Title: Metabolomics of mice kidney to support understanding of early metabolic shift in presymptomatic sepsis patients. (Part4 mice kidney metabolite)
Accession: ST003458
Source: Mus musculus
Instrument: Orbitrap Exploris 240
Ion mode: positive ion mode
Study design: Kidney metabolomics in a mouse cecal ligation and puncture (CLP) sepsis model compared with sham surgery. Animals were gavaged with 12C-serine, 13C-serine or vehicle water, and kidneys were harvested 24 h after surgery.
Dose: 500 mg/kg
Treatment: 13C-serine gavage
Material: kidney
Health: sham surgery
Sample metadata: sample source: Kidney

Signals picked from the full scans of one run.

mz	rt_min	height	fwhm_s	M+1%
564.359	13.19	1.1e5	23	-
281.912	13.19	1.1e5	28	-
491.309	13.19	9.9e4	30	-
327.078	13.19	9.7e4	120	-
136.990	13.19	9.3e4	19	-
535.335	13.20	9.9e4	9	-
87.083	13.22	4.8e5	7	-
87.085	13.22	1.9e5	5	-
628.500	13.22	1.8e5	10	42
408.368	13.27	9.1e4	9	-
430.347	13.28	3.7e5	5	-
584.473	13.28	2.5e5	11	39
359.243	13.28	1.1e5	14	-
541.451	13.30	9.2e4	8	-
149.961	13.31	4.7e5	3	-
119.959	13.31	3.7e5	3	-
134.959	13.31	1.8e5	3	-
121.954	13.31	1.1e5	16	-
540.447	13.35	2.5e5	10	-
496.421	13.36	2.7e5	10	32
612.469	13.41	9.3e4	12	-
452.395	13.44	2.0e5	10	-
568.442	13.48	1.2e5	7	-
806.570	13.48	1.0e5	73	-
513.322	13.51	1.1e5	11	-
197.154	13.51	9.7e4	50	-
408.368	13.52	1.3e5	10	-
427.391	13.53	1.7e5	7	-
303.289	13.57	1.3e5	12	-
477.301	13.57	9.9e4	118	-
524.416	13.62	1.1e5	14	-
702.214	13.63	1.7e5	11	67
701.410	13.66	1.0e5	71	-
480.390	13.69	1.2e5	7	-
672.525	13.73	9.8e4	7	-
786.601	13.76	1.0e5	12	-
366.373	13.77	2.5e5	26	-
379.282	13.77	1.0e5	9	-
628.500	13.78	1.7e5	7	-
340.394	13.78	1.2e5	20	-
